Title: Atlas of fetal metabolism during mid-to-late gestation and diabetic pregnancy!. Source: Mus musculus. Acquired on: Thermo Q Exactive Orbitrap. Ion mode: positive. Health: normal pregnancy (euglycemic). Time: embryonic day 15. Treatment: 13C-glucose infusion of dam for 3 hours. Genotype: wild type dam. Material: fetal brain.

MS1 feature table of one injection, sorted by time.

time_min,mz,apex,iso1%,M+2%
6.75,401.1752,2.4e4,-,-
6.75,359.1829,2.2e4,-,-
6.75,200.1025,2.0e4,-,-
6.75,374.1643,2.0e4,-,-
6.75,394.1876,1.3e4,-,-
6.81,358.1959,1.7e5,20,-
6.81,120.0481,1.6e5,17,-
6.81,120.0713,1.5e5,-,-
6.81,332.0940,1.5e5,-,-
6.81,233.0624,1.3e5,-,-
6.81,174.0757,1.2e5,-,-
6.81,198.0424,1.1e5,-,-
6.81,429.1700,1.1e5,-,-
6.81,503.2065,9.8e4,21,-
6.81,312.1155,9.3e4,25,-
6.81,181.0327,8.8e4,-,-
6.81,274.0910,8.4e4,-,-
6.81,380.1501,6.8e4,-,-
6.81,213.0843,6.6e4,-,-
6.81,302.1435,5.8e4,-,-
6.81,396.1277,5.8e4,-,-
6.81,346.1232,5.7e4,-,-
6.81,232.0422,5.6e4,-,-
6.81,187.1072,5.6e4,-,-
6.81,173.0917,4.9e4,-,-
6.81,102.0664,4.3e4,-,-
6.81,102.0278,4.0e4,-,-
6.81,422.1042,3.6e4,-,-
6.81,221.0416,3.4e4,-,-
6.81,196.0799,3.1e4,-,-
6.81,402.1888,3.1e4,-,-
6.81,439.2089,3.0e4,-,-
6.81,265.1020,3.0e4,-,-
6.81,385.0873,2.8e4,-,-
6.81,230.0265,2.6e4,-,-
6.81,327.1022,2.5e4,-,-
6.81,208.0634,2.3e4,-,-
6.81,268.0839,2.2e4,-,-
6.81,332.1842,2.1e4,-,-
6.81,382.1204,1.7e4,-,-
6.86,212.1272,2.0e5,8,-
6.86,219.0468,2.0e5,-,-
6.86,212.1050,1.7e5,-,-
6.86,189.0864,1.5e5,15,-
6.86,213.0937,1.3e5,-,-
6.86,212.1032,1.0e5,-,-
6.86,239.1228,8.6e4,-,-
6.86,302.1336,8.6e4,-,-
6.86,236.0724,5.2e4,-,-
6.86,441.1529,4.2e4,-,-
6.86,234.0662,3.9e4,-,-
6.86,231.0968,3.8e4,-,-
6.86,301.1417,3.6e4,-,-
6.86,212.1381,3.6e4,-,-
6.86,487.2780,3.4e4,-,-
6.86,502.2738,3.3e4,-,-
6.86,189.1060,3.3e4,-,-
6.86,235.0690,3.0e4,-,-
6.86,432.2350,2.6e4,-,-
6.86,250.0847,2.2e4,-,-
6.91,212.1772,2.0e5,-,-
6.91,360.1487,1.9e5,-,-
6.91,120.0843,1.2e5,-,-
6.91,266.1223,1.2e5,-,-
6.91,120.0541,1.1e5,-,-
6.91,279.0466,1.0e5,-,-
6.91,401.2130,1.0e5,-,-
6.91,148.0600,8.3e4,-,-
6.91,383.0850,8.0e4,-,-
6.91,218.1492,6.2e4,-,-
6.91,212.1111,6.1e4,-,-
6.91,272.1425,5.5e4,-,-
6.91,212.0535,4.7e4,-,-
6.91,102.0819,4.4e4,-,-
6.91,212.1175,4.3e4,-,-
6.91,267.1255,4.1e4,-,-
6.91,373.2066,3.8e4,-,-
6.91,245.1124,3.8e4,-,-
6.91,311.1073,3.4e4,-,-
6.91,240.1069,3.1e4,-,-
6.91,168.0685,3.0e4,-,-
6.91,128.0705,2.6e4,-,-
6.91,173.0805,2.4e4,-,-
6.91,330.1381,2.2e4,-,-
6.96,523.0460,1.2e5,-,-
6.96,219.1332,1.1e5,-,-
6.96,309.1279,6.8e4,-,-
6.96,370.0936,6.8e4,-,-
6.96,212.0708,3.8e4,-,-
6.96,203.1019,3.8e4,-,-
6.96,138.5993,1.8e4,-,-
7.01,247.1393,1.5e5,-,-
7.01,280.0909,1.4e5,-,-
7.01,188.1025,1.3e5,-,-
7.01,385.1524,1.3e5,-,-
7.01,223.0805,1.2e5,-,-
7.01,233.1124,9.4e4,-,-
7.01,328.1128,7.1e4,-,-
7.01,250.1495,3.6e4,-,-
7.06,258.0825,1.9e5,-,-
7.06,86.0604,8.4e4,-,-
7.06,71.0728,6.0e4,-,-
7.06,114.0550,5.1e4,-,-
7.11,643.1042,1.9e5,-,-
7.11,184.0727,1.8e5,-,-
7.11,261.6040,1.0e5,-,-
7.16,876.1059,1.7e5,-,-
7.16,398.0318,1.5e5,-,-
7.16,751.0910,1.4e5,-,-
7.21,91.2859,1.6e5,-,-
7.21,250.9933,1.6e5,-,-
7.21,340.0829,1.1e5,-,-
7.26,301.1258,1.8e5,-,-
7.26,250.9327,8.7e4,-,-
7.31,272.0901,2.0e5,-,-
7.31,598.0964,1.8e5,-,-
7.31,325.1529,1.0e5,-,-
7.31,90.0779,1.0e5,-,-
7.36,258.0746,1.5e5,-,-
7.36,90.0647,1.3e5,-,-
7.41,249.1550,1.6e5,-,-
7.41,115.0500,1.5e5,-,-
7.46,84.0445,1.8e5,-,-
7.46,101.0711,1.7e5,-,-
7.46,73.7899,1.0e5,-,-
7.51,123.0553,1.8e5,-,-
7.51,295.1512,1.5e5,-,-
7.57,439.1593,1.2e5,-,-
7.62,106.0496,2.0e5,-,-
7.62,152.0927,1.7e5,-,-
7.62,189.1226,1.5e5,-,-
7.66,179.0480,8.8e4,-,-
7.72,308.0716,9.8e4,-,-
7.72,330.1413,9.4e4,-,-
7.72,266.1226,8.4e4,-,-
7.72,98.9816,7.3e4,-,-
7.77,104.0671,2.0e5,-,-
7.77,148.0113,1.7e5,-,-
7.77,513.1378,1.5e5,-,-
7.77,104.0563,1.3e5,-,-
7.77,361.1816,1.1e5,-,-
7.77,265.0227,1.1e5,-,-
7.77,523.1457,9.2e4,-,-
7.81,148.0396,2.0e5,-,-
7.81,367.2130,1.8e5,-,-
7.81,84.0448,1.6e5,-,-
7.81,421.1099,1.0e5,-,-
7.81,71.0722,8.2e4,-,-
7.81,150.0464,7.1e4,-,-
7.81,172.1323,4.7e4,-,-
7.86,148.0554,1.5e5,-,-
7.86,148.0422,1.4e5,-,-
7.86,104.0756,1.3e5,-,-
7.86,104.0635,1.2e5,-,-
7.86,367.0664,1.1e5,-,-
7.86,249.1076,1.1e5,-,-
7.86,184.2817,1.0e5,-,-
7.86,150.1161,8.7e4,-,-
7.86,91.7837,8.0e4,-,-
7.86,359.1468,5.8e4,-,-
7.86,104.0776,5.8e4,-,-
7.91,339.1416,1.9e5,-,-
7.91,339.1067,1.8e5,-,-
7.91,287.1357,1.8e5,-,-
7.91,105.0678,1.5e5,-,-
7.91,156.0415,1.3e5,-,-
7.91,71.0728,1.0e5,-,-
7.91,80.9731,9.4e4,-,-
7.91,105.0458,9.0e4,-,-
7.91,149.0153,8.2e4,-,-
7.91,146.1649,8.1e4,-,-
7.91,104.0618,8.1e4,-,-
7.91,149.1122,8.0e4,-,-
7.91,469.6604,7.3e4,-,-
7.96,148.0663,1.8e5,-,-
7.96,86.0961,1.5e5,-,-
7.96,103.0585,7.7e4,-,-
7.96,104.1062,7.4e4,-,-
7.96,425.0425,7.1e4,-,-
7.96,282.2783,5.8e4,-,-
7.96,150.0752,5.5e4,-,-
8.02,136.0508,2.0e5,-,-
8.02,152.0469,1.2e5,-,-
8.02,353.1074,1.1e5,-,-
8.02,230.1394,7.4e4,-,-
8.02,317.1539,6.7e4,-,-
8.07,222.0284,1.7e5,-,-
8.07,582.2090,1.6e5,-,-
8.07,336.1393,1.2e5,-,-
8.12,246.0787,1.4e5,-,-
8.12,279.1179,1.4e5,-,-
8.12,144.0652,1.1e5,-,-
8.12,359.1204,1.1e5,-,-
8.12,177.0998,1.0e5,-,-
8.12,106.0864,3.7e4,-,-
8.17,198.0841,1.5e5,-,-
8.17,116.0343,1.4e5,-,-
8.17,88.0397,1.2e5,-,-
8.17,428.1776,1.1e5,-,-
8.17,124.0869,8.6e4,-,-
8.17,301.1260,7.6e4,-,-
8.17,485.1281,5.3e4,-,-
8.17,328.1243,4.7e4,-,-
8.17,306.0921,4.4e4,-,-
8.17,111.0554,3.9e4,-,-
8.22,378.0685,2.0e5,-,-
8.22,176.0810,6.8e4,-,-
8.22,113.0710,6.5e4,-,-
8.22,271.1030,5.7e4,-,-
8.22,402.1533,5.0e4,-,-
8.22,187.0185,5.0e4,-,-
8.22,247.1189,4.4e4,-,-
8.22,214.0106,4.3e4,-,-
8.27,511.0951,1.6e5,-,-
8.27,302.0626,1.4e5,-,-
8.27,212.1043,9.2e4,-,-
8.27,112.0507,8.9e4,-,-
8.27,245.5624,8.7e4,-,-
8.27,275.0517,7.4e4,-,-
8.27,176.0396,6.9e4,-,-
8.27,387.1899,6.3e4,-,-
8.27,560.0771,5.5e4,-,-
8.27,270.0997,4.7e4,-,-
8.27,198.0126,4.6e4,-,-
8.27,221.1125,4.4e4,-,-
8.27,298.0959,4.4e4,-,-
8.27,176.1631,4.1e4,-,-
8.27,207.0971,4.1e4,-,-
8.27,416.0525,3.8e4,-,-
8.27,309.0677,3.8e4,-,-
8.27,104.0727,2.6e4,-,-
8.27,264.0390,2.5e4,-,-
8.27,203.1830,2.4e4,-,-
8.33,282.1175,1.8e5,-,-
8.33,306.0574,1.0e5,-,-
8.33,193.0574,9.1e4,-,-
8.33,188.1753,8.6e4,-,-
8.33,164.0551,7.5e4,-,-
8.33,359.0957,7.3e4,-,-
8.33,159.1123,6.9e4,-,-
8.33,519.1773,6.7e4,19,-
8.33,310.1119,6.1e4,-,-
8.33,345.0333,5.6e4,-,-
8.33,212.0790,4.7e4,-,-
8.33,140.0104,3.3e4,-,-
8.33,249.0631,2.5e4,-,-
8.33,276.0833,2.3e4,-,-
8.33,141.0505,2.1e4,-,-
8.38,431.0713,1.4e5,-,-
8.38,360.1489,1.0e5,-,-
8.38,263.0488,7.3e4,-,-
8.38,365.1045,2.8e4,-,-
8.38,280.1020,2.7e4,-,-
8.38,432.2366,2.1e4,-,-
8.38,230.0950,1.1e4,-,-
8.43,212.1751,1.6e5,-,-
8.43,395.1080,1.1e5,-,-
8.43,205.0814,1.0e5,-,-
8.43,234.0242,7.3e4,-,-
8.43,340.0267,7.2e4,-,-
8.43,508.1078,7.0e4,-,-
8.43,260.0524,6.9e4,-,-
8.43,347.0236,5.3e4,-,-
8.43,322.0363,5.2e4,-,-
8.43,384.0551,4.9e4,-,-
8.43,442.1839,3.4e4,-,-
8.43,332.1553,3.4e4,-,-
8.43,319.1237,3.1e4,-,-
8.43,343.1229,1.9e4,-,-
8.43,210.0603,1.9e4,-,-
8.49,423.1294,1.5e5,-,-
8.49,639.0706,1.0e5,-,-
8.49,630.0696,8.5e4,-,-
8.49,172.0715,7.1e4,-,-
8.49,423.0777,6.8e4,-,-
8.49,819.1216,6.5e4,-,-
8.49,614.1071,5.3e4,-,-
8.49,422.0347,5.0e4,-,-
8.49,213.0396,4.7e4,-,-
8.49,613.1031,4.0e4,-,-
8.49,506.0124,3.8e4,-,-
8.49,248.0756,3.3e4,-,-
8.49,347.1663,2.8e4,-,-
8.49,248.1694,2.3e4,-,-
8.49,195.1218,2.1e4,-,-
8.49,168.0652,1.8e4,-,-
8.49,207.1237,1.7e4,-,-
8.49,261.9371,1.7e4,-,-
8.49,231.1155,1.3e4,-,-
8.54,146.0267,1.5e5,13,27
8.54,212.1783,1.4e5,-,-
8.54,491.0310,1.4e5,-,-
8.54,615.1524,1.3e5,27,-
8.54,450.0173,1.2e5,-,-
8.54,175.0896,1.0e5,-,-
8.54,855.0635,9.5e4,-,-
8.54,180.0864,8.8e4,-,-
8.54,639.1223,8.2e4,-,-
8.54,255.0637,5.8e4,-,-
8.54,138.0547,4.3e4,-,-
8.54,433.0519,4.2e4,-,-
8.54,468.0150,2.7e4,-,-
8.54,427.8028,2.7e4,119,-
8.54,427.9443,2.6e4,-,-
8.54,212.0683,2.3e4,-,-
8.54,450.0038,2.2e4,-,-
8.54,97.0278,2.2e4,-,-
8.54,171.1374,2.0e4,-,-
8.54,257.1682,1.8e4,-,-
8.54,171.0047,1.8e4,-,-
8.59,190.1070,2.0e5,-,-
8.59,749.1054,1.4e5,24,15
8.59,212.1041,1.2e5,-,-
8.59,466.0607,4.7e4,-,-
8.59,591.0364,3.2e4,-,-
8.59,422.2232,3.2e4,-,-
8.59,197.0381,2.8e4,-,-
8.59,192.0615,1.9e4,-,-
8.59,760.5816,1.3e4,-,-
8.59,279.1006,1.3e4,-,-
8.64,184.0437,1.6e5,-,-
8.64,212.0577,9.4e4,-,-
8.64,262.1026,9.0e4,-,-
8.64,890.1239,6.0e4,-,-
8.64,175.0822,5.6e4,-,-
8.64,494.0798,4.4e4,-,-
8.64,469.1048,3.6e4,-,-
8.64,382.1330,3.5e4,-,-
8.64,156.0829,3.4e4,-,-
8.64,732.0529,2.6e4,75,-
8.64,873.0695,2.0e4,-,-
8.64,262.0681,1.9e4,-,-
8.64,385.0578,1.9e4,-,-
8.69,142.0049,1.1e5,-,-
8.69,851.0912,9.6e4,-,-
8.69,235.0918,8.2e4,-,-
8.69,156.0974,6.4e4,-,-
8.69,156.0246,5.4e4,-,-
8.69,142.0022,5.3e4,-,-
8.69,142.0336,4.9e4,-,-
8.69,245.0414,4.4e4,-,-
8.69,142.0169,3.5e4,-,-
8.69,382.0666,3.1e4,-,-
8.69,309.1647,2.7e4,-,-
8.69,380.1570,2.1e4,-,-
8.69,262.0259,2.1e4,-,-
8.69,157.0968,2.0e4,-,-
8.69,220.9992,1.9e4,-,-
8.69,278.0977,1.8e4,-,-
8.69,280.1618,1.4e4,-,-
8.74,110.0714,1.9e5,-,-
8.74,212.0620,1.8e5,-,-
8.74,220.0031,1.6e5,-,-
8.74,446.0453,1.2e5,-,-
8.74,319.1601,9.7e4,-,-
8.74,343.0111,8.4e4,-,-
8.74,143.0233,7.6e4,-,-
8.74,587.0655,6.8e4,-,-
8.74,157.0736,6.8e4,-,-
8.74,847.1201,6.8e4,-,-
8.74,466.0192,6.8e4,-,-
8.74,494.1317,4.7e4,-,-
8.74,607.0380,4.0e4,-,-
8.74,728.0823,3.4e4,-,-
8.74,449.1090,3.4e4,-,-
8.74,179.9818,2.8e4,-,-
8.74,245.0892,2.8e4,-,-
8.74,217.0813,2.8e4,-,-
8.74,246.0484,2.7e4,-,-
8.74,205.0219,2.4e4,-,-
8.74,559.1560,2.1e4,-,-
8.74,312.1307,2.1e4,-,-
8.74,431.0902,2.0e4,-,-
8.80,305.0264,1.9e5,-,-
8.80,142.0458,1.7e5,-,-
8.80,142.0091,1.6e5,-,-
8.80,349.0533,1.5e5,14,-
8.80,221.0763,7.6e4,-,-
8.80,156.0999,4.5e4,-,-
8.80,156.0566,4.3e4,-,-
8.80,232.1399,3.9e4,-,-
8.80,304.1604,3.9e4,-,-
8.80,277.0956,3.5e4,-,-
8.80,233.1490,3.3e4,-,-
8.80,409.1206,2.6e4,-,-
8.80,468.1201,2.6e4,-,-
8.80,282.9184,2.2e4,-,-
8.80,631.0913,1.6e4,-,-
8.80,335.1024,1.4e4,-,-
8.85,142.0716,1.5e5,-,-
8.85,156.1287,4.2e4,-,-
8.85,156.0262,3.6e4,-,-
8.85,490.0719,3.2e4,-,-
8.85,125.0709,3.1e4,-,-
8.85,137.0455,2.8e4,-,-
8.85,327.0074,2.7e4,-,-
8.85,238.1794,1.4e4,-,-
8.85,151.1114,1.2e4,-,-
8.90,205.0345,5.7e4,-,-
8.90,465.0768,5.4e4,-,-
